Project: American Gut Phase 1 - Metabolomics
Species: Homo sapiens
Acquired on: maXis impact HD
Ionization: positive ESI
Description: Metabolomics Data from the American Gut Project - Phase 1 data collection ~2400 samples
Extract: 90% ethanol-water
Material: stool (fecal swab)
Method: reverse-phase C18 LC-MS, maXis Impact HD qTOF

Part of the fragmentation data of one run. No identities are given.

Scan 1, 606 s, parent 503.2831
peaks = [
    (133.0866,6),
    (162.0452,7),
    (174.1380,9),
    (176.1929,7),
    (324.2500,5),
    (333.2732,6),
    (357.1762,7),
    (400.2394,7),
    (411.1165,8),
    (412.2774,5),
    (438.2418,6),
    (457.2437,9),
    (473.1751,5),
    (501.0126,8),
    (501.2709,5),
    (501.3441,14),
    (501.3712,17),
    (503.2774,100)
]

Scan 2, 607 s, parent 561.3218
peaks = [
    (124.0833,6),
    (135.0818,5),
    (137.0509,3),
    (227.1292,4),
    (283.2558,5),
    (310.2695,4),
    (364.1181,6),
    (392.9701,4),
    (479.3195,4),
    (514.3344,4),
    (514.3668,5),
    (515.3268,11),
    (517.3290,5),
    (517.5289,5),
    (559.3798,100),
    (559.5128,11),
    (559.5510,7),
    (561.3250,96)
]

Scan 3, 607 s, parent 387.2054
peaks = [
    (80.9472,56),
    (130.9998,59),
    (295.7040,46),
    (317.1671,59),
    (385.2238,100),
    (385.2677,68)
]

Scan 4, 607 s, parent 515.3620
peaks = [
    (109.1021,8),
    (175.1362,10),
    (267.2143,12),
    (269.0064,9),
    (279.1856,7),
    (284.2547,8),
    (333.2253,8),
    (348.9368,5),
    (436.2310,17),
    (447.9856,6),
    (451.4868,5),
    (455.3321,7),
    (507.8158,7),
    (512.3797,8),
    (512.5123,7),
    (513.2388,9),
    (513.3768,10),
    (515.3556,100)
]

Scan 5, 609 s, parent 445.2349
peaks = [
    (161.1364,33),
    (205.1054,25),
    (286.1356,32),
    (342.2032,38),
    (399.2415,88),
    (400.2339,40),
    (439.2585,20),
    (443.3018,100),
    (443.3347,99)
]

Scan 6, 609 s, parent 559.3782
peaks = [
    (123.0935,6),
    (125.0715,7),
    (161.0976,6),
    (184.0662,6),
    (235.1653,8),
    (257.2329,6),
    (334.2455,8),
    (340.2903,6),
    (356.0706,6),
    (366.1653,9),
    (398.0963,8),
    (399.2260,6),
    (487.3265,10),
    (515.3431,6),
    (516.3148,6),
    (556.4277,14),
    (557.3747,10),
    (559.3848,100)
]

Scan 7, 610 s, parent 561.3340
peaks = [
    (97.0990,3),
    (171.1392,4),
    (309.2696,5),
    (393.1469,3),
    (399.9719,3),
    (415.2205,4),
    (515.3159,13),
    (516.3393,3),
    (533.3418,3),
    (547.2822,7),
    (556.4949,3),
    (558.3561,3),
    (559.3818,64),
    (559.5113,13),
    (561.3259,100)
]

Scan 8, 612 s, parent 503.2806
peaks = [
    (87.0424,6),
    (311.3055,6),
    (387.2819,4),
    (457.2738,7),
    (457.3544,3),
    (458.2245,4),
    (483.3523,4),
    (485.2689,4),
    (500.4684,6),
    (501.3063,4),
    (501.3548,10),
    (503.2838,100)
]

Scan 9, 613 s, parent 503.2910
peaks = [
    (81.0730,5),
    (120.1021,8),
    (181.0052,7),
    (221.1704,4),
    (225.1155,6),
    (295.0646,4),
    (311.3032,5),
    (341.1976,4),
    (399.2348,6),
    (443.3410,6),
    (445.3235,9),
    (455.3363,5),
    (457.2934,7),
    (458.2911,6),
    (475.2246,5),
    (500.3297,5),
    (501.3359,8),
    (503.2838,100)
]

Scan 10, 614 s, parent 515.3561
peaks = [
    (89.0599,8),
    (123.1186,7),
    (137.1292,10),
    (217.1225,7),
    (257.1145,7),
    (329.2117,8),
    (368.8131,5),
    (400.8854,7),
    (403.1890,6),
    (411.2755,5),
    (469.3663,7),
    (473.9452,9),
    (494.3757,7),
    (497.3463,10),
    (513.2957,9),
    (513.3434,15),
    (513.4075,13),
    (515.3588,100)
]

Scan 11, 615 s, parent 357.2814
peaks = [
    (102.0934,7),
    (119.0873,9),
    (120.0880,8),
    (145.1035,12),
    (175.1473,7),
    (207.1335,8),
    (210.1416,8),
    (243.2113,7),
    (249.1893,8),
    (261.1879,11),
    (313.1696,8),
    (316.2354,9),
    (328.1407,7),
    (339.2646,7),
    (355.1639,8),
    (355.2467,11),
    (355.2864,9),
    (357.2821,100)
]

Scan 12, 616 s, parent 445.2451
peaks = [
    (300.9181,7),
    (337.2097,11),
    (342.9940,5),
    (399.2361,20),
    (443.2922,44),
    (445.2409,100)
]

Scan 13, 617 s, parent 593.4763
peaks = [
    (89.0609,3),
    (236.2348,3),
    (264.1861,4),
    (311.2938,4),
    (337.1300,3),
    (344.1686,3),
    (527.2944,3),
    (554.6097,3),
    (568.9533,3),
    (574.5635,5),
    (575.6639,6),
    (589.8840,3),
    (590.4319,3),
    (590.4754,3),
    (591.3410,4),
    (591.3725,4),
    (591.5372,3),
    (593.4745,100)
]

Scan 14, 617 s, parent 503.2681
peaks = [
    (80.9485,67),
    (89.0583,69),
    (162.9686,55),
    (251.0397,45),
    (283.2668,50),
    (357.2052,71),
    (392.6697,50),
    (411.2579,71),
    (425.2764,67),
    (457.2951,88),
    (500.3241,69),
    (501.3333,100),
    (501.3794,38)
]

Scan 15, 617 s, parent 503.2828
peaks = [
    (89.0458,5),
    (166.1594,11),
    (221.1357,9),
    (234.1416,10),
    (247.1618,9),
    (311.2862,7),
    (365.1036,7),
    (399.2425,14),
    (429.1198,11),
    (434.1745,8),
    (457.2491,5),
    (459.3120,8),
    (500.1514,11),
    (501.3448,7),
    (503.2865,100)
]

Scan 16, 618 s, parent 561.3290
peaks = [
    (89.0619,6),
    (124.0841,7),
    (125.1330,9),
    (197.1495,8),
    (207.1683,9),
    (245.2130,7),
    (264.1069,6),
    (265.2490,6),
    (283.2639,7),
    (400.3232,9),
    (402.2162,8),
    (480.2497,7),
    (515.3222,24),
    (546.4899,8),
    (559.3133,7),
    (559.3863,100),
    (559.5256,45),
    (561.3292,70)
]

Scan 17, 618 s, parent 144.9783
peaks = [
    (117.9787,3),
    (118.9666,8),
    (119.9732,4),
    (121.9658,100),
    (131.9636,19)
]

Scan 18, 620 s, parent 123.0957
peaks = [
    (103.5194,100)
]

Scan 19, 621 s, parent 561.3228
peaks = [
    (103.0404,8),
    (151.0977,8),
    (193.1288,7),
    (214.1377,7),
    (282.2808,7),
    (285.1636,6),
    (310.3093,12),
    (393.2174,6),
    (424.1205,9),
    (515.3165,27),
    (516.3179,12),
    (541.4384,10),
    (558.9154,8),
    (559.3069,8),
    (559.3871,98),
    (559.5073,14),
    (559.5471,13),
    (561.3220,100)
]

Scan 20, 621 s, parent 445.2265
peaks = [
    (246.0324,20),
    (291.0486,23),
    (337.6782,18),
    (339.6520,26),
    (341.1997,28),
    (353.1879,28),
    (353.6779,31),
    (356.9536,24),
    (358.9731,31),
    (389.7107,28),
    (391.1154,24),
    (399.2434,39),
    (400.2111,28),
    (405.2343,25),
    (410.3536,33),
    (425.0008,29),
    (443.2977,55),
    (443.3335,100)
]

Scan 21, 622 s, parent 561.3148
peaks = [
    (124.0841,6),
    (140.0467,7),
    (171.1394,7),
    (178.7851,13),
    (281.1360,8),
    (282.2333,6),
    (301.2474,7),
    (306.2808,6),
    (507.4835,5),
    (515.2846,5),
    (515.3173,12),
    (523.0142,5),
    (558.2495,6),
    (558.4146,8),
    (559.3154,7),
    (559.3826,99),
    (559.5114,32),
    (561.3213,100)
]

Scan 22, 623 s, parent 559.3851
peaks = [
    (87.0436,26),
    (203.1281,6),
    (256.2373,8),
    (323.2794,7),
    (349.2401,6),
    (436.2287,5),
    (446.1773,5),
    (492.2574,5),
    (515.3109,29),
    (516.3266,9),
    (517.3206,6),
    (548.9323,6),
    (556.3225,6),
    (556.3597,12),
    (556.3972,11),
    (556.4346,6),
    (557.3764,30),
    (559.3776,100)
]

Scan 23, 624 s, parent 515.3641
peaks = [
    (85.1002,4),
    (133.0858,8),
    (171.0232,7),
    (171.1348,9),
    (177.0512,7),
    (197.0092,6),
    (283.2611,11),
    (429.2432,6),
    (444.8047,6),
    (450.9933,6),
    (457.3292,5),
    (469.3006,9),
    (512.3835,8),
    (512.4929,5),
    (513.1606,9),
    (513.3325,7),
    (513.5216,5),
    (515.3594,100)
]

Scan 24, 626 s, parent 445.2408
peaks = [
    (87.0462,4),
    (165.0973,7),
    (193.0865,5),
    (250.0637,4),
    (297.2079,4),
    (309.9269,3),
    (353.1752,4),
    (354.6697,4),
    (385.1411,3),
    (399.2312,15),
    (399.2641,4),
    (411.6698,5),
    (438.6540,4),
    (440.2106,5),
    (442.2915,3),
    (443.2611,3),
    (443.3043,17),
    (445.2422,100)
]

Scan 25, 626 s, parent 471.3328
peaks = [
    (101.0659,9),
    (145.1033,6),
    (336.7861,6),
    (377.0563,5),
    (419.2309,8),
    (427.3043,6),
    (438.8000,11),
    (469.2533,5),
    (469.3087,6),
    (469.3589,9),
    (471.3271,100)
]

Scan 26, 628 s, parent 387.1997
peaks = [
    (151.0235,5),
    (182.1002,6),
    (295.1893,9),
    (297.3330,5),
    (321.0442,4),
    (323.9488,7),
    (324.0027,7),
    (342.1837,5),
    (371.2281,6),
    (385.1980,3),
    (385.2585,32),
    (385.3072,6),
    (387.1973,100)
]

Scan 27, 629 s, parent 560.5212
peaks = [
    (136.9709,4),
    (156.9915,4),
    (223.0016,7),
    (226.1197,4),
    (257.0012,4),
    (303.1808,3),
    (457.2793,5),
    (458.2429,3),
    (458.2859,3),
    (496.9143,4),
    (500.9910,4),
    (515.3189,7),
    (542.5066,4),
    (557.3819,13),
    (558.3030,5),
    (558.3872,9),
    (558.9195,5),
    (560.5221,100)
]

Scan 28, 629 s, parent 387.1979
peaks = [
    (83.0828,6),
    (318.9909,4),
    (332.6656,7),
    (338.3423,4),
    (341.1816,5),
    (368.2447,4),
    (381.1092,5),
    (385.2502,7),
    (385.3043,21),
    (387.1975,100)
]

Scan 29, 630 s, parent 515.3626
peaks = [
    (81.0731,56),
    (89.0602,85),
    (235.0591,85),
    (251.1091,85),
    (299.1092,77),
    (311.1807,56),
    (327.1960,54),
    (413.2701,51),
    (429.2078,80),
    (485.3051,54),
    (496.4002,64),
    (512.3011,51),
    (513.2679,100),
    (513.3165,90),
    (513.4628,49)
]

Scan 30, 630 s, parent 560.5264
peaks = [
    (80.9471,4),
    (123.0892,6),
    (182.9613,5),
    (284.7992,3),
    (311.1388,3),
    (331.1764,4),
    (415.2359,4),
    (457.2780,5),
    (515.2223,4),
    (515.3304,10),
    (516.3037,3),
    (528.6130,5),
    (557.6010,4),
    (557.8466,4),
    (558.3904,5),
    (558.8956,5),
    (559.0067,5),
    (560.5203,100)
]

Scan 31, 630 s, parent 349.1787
peaks = [
    (89.0593,75),
    (236.9896,75),
    (271.1777,94),
    (303.8232,88),
    (308.1746,66),
    (347.1642,100)
]
